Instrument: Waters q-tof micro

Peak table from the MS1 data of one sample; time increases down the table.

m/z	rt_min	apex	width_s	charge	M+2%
840.577	4.87	6.6e3	5	-	-
786.667	4.87	5.7e3	7	-	-
1188.372	4.87	2.6e3	4	2	-
1176.365	4.87	2.3e3	5	-	-
785.635	4.87	1.6e3	2	-	-
851.639	4.87	1.5e3	2	-	-
780.559	4.87	3.3e3	3	1	-
839.561	4.87	1.7e3	6	-	-
785.607	4.87	1.4e3	2	-	-
821.623	4.87	1.1e4	2	-	-
702.543	4.87	2.6e3	4	1	-
799.575	4.87	2.2e3	3	1	-
826.561	4.87	2.1e3	5	-	-
730.570	4.87	1.9e3	3	-	-
754.572	4.88	4.9e3	3	1	-
876.568	4.88	2.7e3	3	1	-
701.529	4.88	1.9e3	2	-	-
845.655	4.88	1.7e3	3	-	-
824.555	4.88	7.6e3	4	-	-
799.544	4.88	3.9e3	3	-	-
841.579	4.88	3.4e3	6	-	-
546.525	4.88	2.8e3	3	1	-
701.543	4.88	1.5e3	2	-	-
720.561	4.88	3.9e3	2	-	-
737.584	4.88	3.8e3	2	-	-
730.555	4.88	3.3e3	2	-	-
760.504	4.88	2.4e3	5	-	-
806.572	4.88	2.1e3	3	-	-
877.583	4.88	1.9e3	2	1	-
1176.349	4.88	1.4e3	3	-	-
850.630	4.89	8.7e3	3	1	12
888.649	4.89	6.7e3	7	1	21
838.557	4.89	4.0e3	5	-	-
848.618	4.89	3.8e3	2	1	-
826.615	4.89	2.3e3	3	-	-
849.621	4.89	2.0e3	2	-	-
799.609	4.89	1.7e3	2	-	-
798.543	4.89	7.0e3	5	-	-
850.561	4.89	4.2e3	3	1	-
844.652	4.89	3.0e3	4	-	-
842.581	4.89	2.6e3	3	1	-
1189.368	4.89	1.7e3	2	-	-
825.558	4.90	3.2e3	5	-	-
626.521	4.90	2.1e3	2	-	-
818.634	4.90	2.1e3	2	1	-
748.520	4.90	1.9e3	3	-	-
816.649	4.90	1.4e3	2	-	-
668.620	4.90	2.1e3	2	1	-
788.531	4.90	2.6e3	6	1	-
785.568	4.91	1.6e3	2	-	-
787.426	4.91	1.4e3	2	-	-
825.622	4.91	9.0e3	6	-	-
847.645	4.91	1.8e3	2	-	-
832.530	4.91	1.6e3	2	-	-
816.553	4.91	1.1e4	3	-	-
797.572	4.92	6.7e3	2	-	-
809.659	4.92	3.9e3	2	-	-
785.582	4.92	1.5e3	2	-	-
817.559	4.92	5.8e3	3	1	-
767.537	4.93	4.2e3	2	-	-
551.502	4.93	3.1e3	3	1	-
813.524	4.93	1.5e3	3	-	-
769.000	4.93	3.1e3	2	-	-
714.524	4.93	2.1e3	1	-	-
842.596	4.93	1.9e3	3	-	-
768.832	4.94	1.1e4	2	-	-
807.497	4.94	1.6e3	2	1	-
806.510	4.94	3.6e3	3	1	-
784.638	4.94	1.7e3	3	-	-
756.549	4.95	3.4e3	2	-	-
844.648	4.95	1.4e3	2	-	-
826.623	4.95	1.8e3	3	-	-
722.545	4.95	1.7e3	3	-	-
810.655	4.96	3.6e3	5	-	-
783.626	4.96	1.8e3	3	-	-
688.527	4.96	6.0e3	3	1	-
714.534	4.96	2.3e3	2	-	-
606.549	4.96	1.8e3	2	-	-
757.495	4.96	1.6e3	1	-	-
803.580	4.97	2.4e3	1	-	-
793.571	4.97	1.6e3	2	-	-
659.551	4.97	1.5e3	3	-	-
818.605	4.97	9.1e3	3	1	-
658.537	4.97	3.3e3	3	-	-
756.489	4.97	2.2e3	3	-	-
803.600	4.97	1.4e3	2	-	-
802.582	4.98	5.6e3	2	-	-
782.501	4.98	2.9e3	2	1	-
729.570	4.98	2.1e3	2	-	-
845.625	4.98	1.4e3	2	-	-
934.634	4.98	1.4e3	3	1	-
825.610	4.98	3.8e3	2	-	-
756.546	4.98	1.8e3	2	-	-
729.556	4.98	1.6e3	2	-	-
657.581	4.99	4.9e3	3	1	-
788.527	4.99	3.4e3	5	1	-
736.569	4.99	2.8e3	5	-	-
814.542	4.99	2.8e3	2	-	-
714.542	4.99	2.1e3	3	-	-
710.591	4.99	2.0e3	2	1	-
